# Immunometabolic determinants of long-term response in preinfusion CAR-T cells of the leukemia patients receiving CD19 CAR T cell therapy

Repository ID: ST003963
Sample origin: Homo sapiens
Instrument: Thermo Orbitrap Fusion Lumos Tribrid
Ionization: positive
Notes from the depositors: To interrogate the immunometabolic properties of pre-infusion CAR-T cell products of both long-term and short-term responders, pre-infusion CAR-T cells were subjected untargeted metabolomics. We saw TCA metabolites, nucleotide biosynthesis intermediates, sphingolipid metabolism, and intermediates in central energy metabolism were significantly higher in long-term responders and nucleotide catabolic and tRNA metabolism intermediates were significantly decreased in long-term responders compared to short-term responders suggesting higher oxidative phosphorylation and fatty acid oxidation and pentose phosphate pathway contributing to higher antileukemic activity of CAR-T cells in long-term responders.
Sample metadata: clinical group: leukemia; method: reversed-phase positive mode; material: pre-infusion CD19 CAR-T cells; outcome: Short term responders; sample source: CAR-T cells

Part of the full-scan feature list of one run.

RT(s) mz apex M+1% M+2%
2 113.1070 9.0e5 - -
2 135.9453 1.0e6 - -
2 118.9426 9.7e5 - -
2 163.9402 7.2e5 - -
2 193.9301 5.3e5 - -
2 131.9297 4.3e5 - -
2 107.9504 4.0e5 - -
2 236.9388 3.8e5 - -
2 172.9563 2.8e5 - -
2 137.9869 2.8e5 - -
2 204.9668 2.8e5 - -
2 149.9405 2.6e5 - -
2 122.0192 2.6e5 - -
2 145.0352 1.9e5 - -
2 348.0706 1.8e5 - -
2 137.0457 1.6e5 - -
3 136.9531 3.6e5 - -
3 213.9226 2.1e5 - -
3 114.0297 1.6e5 - -
3 138.9859 1.6e5 - -
4 268.9784 7.7e5 - -
4 167.9771 2.1e5 - -
4 177.0399 1.3e6 - -
4 139.9821 1.2e6 - -
5 135.0440 1.2e6 - -
5 170.0342 1.6e5 - -
5 139.0389 3.7e5 - -
5 169.0971 1.6e5 - -
6 131.1178 1.4e6 - -
6 151.0242 1.3e6 - -
6 153.0547 3.7e5 - -
6 116.1069 1.9e5 - -
6 168.0587 1.6e5 - -
6 131.0522 7.8e5 - -
6 151.0502 1.8e5 - -
6 152.0237 1.5e5 - -
7 115.0501 6.6e5 - -
7 131.0815 4.2e5 - -
7 147.1129 4.1e5 - -
7 116.0705 3.8e5 - -
7 145.0608 2.9e5 - -
7 268.1041 2.8e5 - -
7 137.0708 2.4e5 - -
8 109.1011 8.8e5 12 -
8 114.0549 8.4e5 - -
8 150.0445 5.2e5 - -
8 129.1022 4.9e5 - -
8 127.0502 4.9e5 - -
8 151.0418 3.2e5 - -
8 136.9708 2.6e5 - -
8 169.0522 2.2e5 - -
8 162.9562 2.2e5 - -
8 108.0444 1.8e5 - -
8 163.1328 1.6e5 - -
8 175.1078 1.6e5 - -
8 171.1379 1.4e6 - -
8 139.0753 1.2e6 - -
8 135.0440 1.0e6 - -
8 131.0522 8.4e5 - -
8 145.0680 8.2e5 - -
8 167.1066 8.1e5 - -
8 197.1536 8.0e5 - -
8 143.0703 4.9e5 - -
8 155.0703 4.6e5 - -
8 171.1015 3.9e5 - -
8 116.0526 3.6e5 - -
8 115.0574 2.6e5 - -
8 138.9688 2.6e5 - -
8 143.0887 2.0e5 - -
8 131.0702 1.9e5 - -
9 195.1380 7.4e5 - -
9 123.0553 1.5e6 - -
9 127.0866 7.8e5 - -
9 139.0501 5.5e5 - -
9 113.0709 5.2e5 - -
9 157.0859 4.6e5 - -
9 164.0566 3.8e5 - -
9 172.0604 1.7e5 - -
9 149.0347 1.5e5 - -
10 113.0345 8.1e5 - -
10 130.0498 8.0e5 - -
10 113.0596 7.5e5 - -
10 173.1284 4.7e5 - -
10 156.0655 2.7e5 - -
10 122.0600 2.3e5 - -
10 121.0841 1.8e5 - -
11 113.1072 1.2e6 - -
11 170.0811 4.8e5 - -
11 130.0079 4.3e5 - -
11 128.0706 3.3e5 - -
11 129.0658 7.4e5 - -
11 123.1168 6.1e5 - -
11 200.1727 4.1e5 - -
11 286.9890 2.2e5 - -
11 167.0895 2.1e5 - -
11 160.0604 2.1e5 - -
11 177.1275 1.8e5 - -
11 315.2173 1.8e5 - -
11 202.0885 1.5e5 - -
12 113.0233 4.3e5 - -
12 129.0546 3.6e5 - -
12 270.2423 2.9e5 - -
12 139.0501 5.1e5 - -
12 144.0656 3.8e5 - -
12 187.1078 3.4e5 - -
12 129.0730 2.3e5 - -
12 155.0452 2.0e5 - -
13 183.1017 3.7e5 - -
13 137.0790 2.2e5 - -
13 117.0546 2.1e5 - -
13 577.1262 1.6e5 - -
14 147.0441 1.5e5 - -
14 118.0862 1.5e6 - -
14 473.4425 2.3e5 - -
15 153.0659 2.7e5 - -
15 169.0607 2.6e5 - -
15 143.0339 2.6e5 - -
15 126.0550 5.6e5 - -
15 169.0859 5.2e5 - -
15 161.1324 2.4e5 - -
15 174.0761 2.3e5 - -
15 163.0753 2.0e5 - -
15 124.0757 1.6e5 - -
16 141.0658 1.1e6 - -
16 131.0523 7.9e5 - -
16 132.0655 6.2e5 - -
16 112.0392 2.8e5 - -
16 102.0550 1.5e5 - -
17 171.0764 6.4e5 - -
17 138.0549 3.1e5 - -
17 136.0215 2.0e5 - -
17 201.0870 1.7e5 - -
17 155.0815 5.7e5 - -
17 610.1839 2.4e5 - -
18 127.0753 7.3e5 - -
18 124.0393 7.1e5 - -
18 125.0363 4.2e5 - -
18 118.0498 1.8e5 - -
19 137.0708 2.1e5 - -
20 113.0345 8.4e5 - -
20 157.0971 4.8e5 - -
20 201.1234 2.4e5 - -
20 165.0658 2.0e5 - -
20 181.1224 4.3e5 - -
20 213.1485 3.5e5 - -
20 199.1329 2.3e5 - -
20 537.1660 2.2e5 - -
20 159.0836 1.8e5 - -
20 171.1199 1.7e5 - -
21 111.0552 5.3e5 - -
21 171.1491 2.5e5 - -
21 167.0815 1.7e5 - -
22 113.1072 8.6e5 - -
22 124.0586 1.7e5 - -
23 120.0556 1.6e5 - -
24 113.0345 8.2e5 - -
24 131.0522 6.9e5 - -
24 137.1324 1.0e6 - -
24 140.0705 2.0e5 - -
24 431.0864 1.7e5 - -
25 536.1654 4.2e5 - -
25 242.2017 3.0e5 - -
25 213.1849 2.3e5 - -
25 110.0600 2.3e5 - -
25 211.1329 2.9e5 - -
25 159.0652 2.2e5 - -
25 269.9778 1.8e5 - -
26 137.0651 4.8e5 - -
26 145.0972 3.6e5 - -
27 173.0920 4.5e5 - -
27 114.0549 8.1e5 - -
27 124.0393 6.9e5 - -
27 109.1011 6.6e5 - -
27 178.2860 2.8e5 - -
27 140.0705 1.7e5 - -
27 473.4394 1.6e5 - -
28 125.0363 5.0e5 - -
28 145.1336 2.4e5 - -
29 113.0345 8.6e5 - -
31 123.1168 4.2e5 - -
31 185.0922 3.9e5 - -
31 371.0794 2.7e5 - -
31 227.2007 2.1e5 - -
32 224.0683 2.0e5 - -
32 127.0390 6.8e5 - -
32 113.0709 4.8e5 - -
33 113.0345 7.9e5 - -
33 389.1118 5.5e5 - -
33 160.1161 1.7e5 - -
34 137.1324 1.0e6 - -
34 123.1168 4.0e5 - -
35 131.0523 8.0e5 - -
35 611.1845 1.9e5 - -
35 202.0887 1.6e5 - -
37 183.0765 2.3e5 - -
37 115.0865 6.4e5 - -
37 235.1694 3.4e5 - -
37 255.2319 1.8e5 - -
38 130.0498 7.6e5 - -
38 178.2855 3.6e5 - -
39 113.9636 1.6e6 - -
39 229.0016 4.2e5 - -
39 228.2225 1.7e5 - -
40 137.1324 1.0e6 - -
40 109.1011 5.7e5 - -
40 116.9661 4.9e5 - -
40 145.0496 4.1e5 - -
40 113.0345 8.0e5 - -
40 246.2329 3.7e5 - -
40 241.2164 1.7e5 - -
41 131.0522 6.9e5 - -
41 124.0393 6.5e5 - -
42 114.0548 7.1e5 - -
43 135.9453 8.8e5 - -
43 113.1072 8.5e5 - -
43 390.1120 1.9e5 - -
43 371.1235 3.4e5 - -
44 125.0364 4.9e5 - -
44 462.1467 3.6e5 - -
44 448.1180 1.7e5 - -
44 113.0345 7.9e5 - -
45 102.9702 1.2e6 - -
45 107.0007 8.9e5 - -
45 100.0241 6.1e5 - -
46 227.2191 1.0e6 - -
46 164.9481 1.6e5 - -
46 219.9846 6.2e5 - -
46 138.0273 1.6e5 - -
47 286.9585 4.9e5 - -
47 169.0457 3.5e5 - -
47 167.0128 3.3e5 - -
47 115.0113 3.0e5 - -
47 159.0138 2.4e5 - -
47 171.9918 2.1e5 - -
47 249.9257 2.0e5 - -
47 232.9286 2.0e5 - -
47 538.1636 1.9e5 - -
47 287.9595 1.8e5 - -
47 184.0457 1.7e5 - -
47 155.0302 1.6e5 - -
47 244.9467 1.6e5 - -
47 143.9969 1.6e6 - -
47 223.9891 1.2e6 23 29
47 152.0361 1.0e6 11 -
47 147.0251 5.4e5 - -
47 239.9667 4.7e5 - -
47 114.0035 2.9e5 - -
47 261.0055 2.7e5 - -
47 130.9662 2.6e5 - -
47 242.9947 2.2e5 - -
47 288.9556 1.9e5 - -
47 400.9389 1.6e5 - -
48 216.9506 1.4e6 12 20
48 241.9997 1.4e6 25 33
48 220.9813 6.6e5 - -
48 142.0349 5.1e5 - -
48 132.0141 4.7e5 - -
48 148.0186 3.6e5 - -
48 184.9697 3.5e5 - -
48 147.0139 3.4e5 - -
48 170.0298 3.2e5 - -
48 106.9919 2.8e5 - -
48 174.0247 2.7e5 - -
48 124.0244 2.5e5 - -
48 232.9230 2.4e5 - -
48 161.0294 2.2e5 - -
48 118.0349 2.1e5 - -
48 202.0886 2.0e5 - -
48 398.9061 1.7e5 - -
48 257.9772 1.5e5 - -
49 100.0243 1.1e6 15 20
49 130.0079 9.8e5 - -
49 114.9875 6.1e5 - -
49 120.0236 5.8e5 - -
49 120.9809 5.0e5 - -
49 148.9760 3.8e5 - -
49 123.0403 3.8e5 - -
49 234.9613 3.6e5 - -
49 123.0139 3.1e5 - -
49 330.9310 2.2e5 - -
49 208.9549 2.1e5 - -
49 207.9854 2.1e5 - -
49 215.9934 2.0e5 - -
49 185.0296 1.9e5 - -
49 125.0557 1.7e5 - -
49 192.9845 1.7e5 - -
49 119.0189 1.7e5 - -
49 125.0025 1.6e5 - -
49 137.1324 9.8e5 - -
49 182.9025 8.2e5 - -
49 371.0736 3.8e5 - -
49 134.9868 2.9e5 - -
49 102.0130 2.7e5 - -
49 198.9400 2.5e5 - -
49 192.9774 2.4e5 - -
49 107.4759 2.4e5 - -
49 171.0138 2.3e5 - -
49 156.9747 1.6e5 - -
50 149.9528 2.8e5 - -
50 154.9074 2.6e5 - -
50 118.9839 2.5e5 - -
50 176.0135 1.5e5 - -
51 140.0681 1.4e6 - -
51 424.8965 1.2e6 - -
51 220.9346 9.6e5 - -
51 492.8839 8.6e5 - -
51 560.8714 7.9e5 - -
51 696.8466 7.4e5 - -
51 356.9090 7.3e5 - -
51 628.8584 7.3e5 - -
51 726.8620 4.4e5 - -
52 952.8182 1.1e6 - -
52 759.8539 8.4e5 - -
52 827.8412 8.3e5 - -
52 793.8472 8.2e5 - -
52 764.8337 7.7e5 - -
52 832.8211 7.4e5 - -
52 691.8665 6.8e5 - -
52 861.8349 6.7e5 - -
52 699.8543 6.3e5 - -
52 895.8280 6.0e5 - -
52 869.8224 5.9e5 - -
52 963.8155 5.3e5 - -
52 968.7954 5.0e5 - -
53 1031.7990 5.4e5 - -
53 859.8329 7.5e5 - -
53 733.8482 5.4e5 - -
54 540.8887 1.6e6 - -
54 1088.4592 1.5e6 - -
54 791.8455 8.4e5 - -
54 1116.4470 1.5e6 - -
54 997.8098 1.2e6 - -
54 1296.7290 1.2e6 99 -
54 1230.0925 1.2e6 - -
54 1221.2568 1.2e6 108 -
54 1224.1008 1.2e6 - -
54 1020.8060 1.2e6 - -
54 1156.4470 1.1e6 - -
54 1111.4553 9.8e5 313 -
54 929.8222 9.4e5 - -
54 1383.0719 8.7e5 - -
54 927.8201 7.8e5 - -
55 1458.7105 1.6e6 - -
55 1094.1166 1.5e6 - -
55 1349.2441 1.5e6 - -
55 1330.7245 1.4e6 - -
55 1071.1217 1.4e6 - -
55 1189.4236 1.3e6 - -
55 1076.1122 1.3e6 - -
55 1212.0866 1.3e6 - -
55 1133.7838 1.3e6 - -
55 1228.7422 1.3e6 - -
55 1257.4115 1.2e6 - -
55 1297.4097 1.1e6 - -
55 1275.0827 1.1e6 - -
55 281.1908 1.1e6 - -
55 1433.3849 9.9e5 - -
55 975.1474 9.8e5 - -
55 235.1306 9.7e5 - -
55 723.8582 8.7e5 - -
55 1360.0737 8.3e5 - -
55 1425.2191 8.3e5 - -
55 1189.7563 8.3e5 - -
55 207.0991 7.8e5 - -
55 1029.7998 7.3e5 - -
55 616.8566 1.5e6 - -
55 1255.2512 1.5e6 125 -
55 1187.2628 1.5e6 93 -
55 1166.7570 1.3e6 - -
55 1020.4718 1.3e6 - -
55 100.7581 1.2e6 - -
55 472.9022 1.2e6 - -
55 1383.2361 1.2e6 - -
55 167.0678 1.2e6 - -
55 541.1211 1.2e6 - -
55 957.4759 1.1e6 - -
55 753.3332 1.1e6 - -
55 1252.4195 1.0e6 - -
55 1370.7200 1.0e6 - -
55 154.0475 1.0e6 - -
55 787.3266 8.9e5 - -
55 195.0992 7.4e5 - -
55 153.0523 6.8e5 - -
56 258.8994 1.4e6 - -
56 1037.7860 1.3e6 - -
56 1071.7823 1.2e6 - -
56 1105.7723 9.0e5 - -
56 938.7742 8.1e5 - -
56 185.0422 7.6e5 - -
56 350.9873 7.2e5 - -
57 870.7871 1.4e6 - -
57 799.8325 1.2e6 - -
57 394.8741 1.1e6 - -
57 202.0884 8.0e5 - -
57 140.0318 6.6e5 - -
57 658.8413 1.5e6 - -
58 164.0083 1.4e6 - -
58 185.9904 1.1e6 - -
58 158.9220 1.3e6 - -
58 484.7882 1.2e6 - -
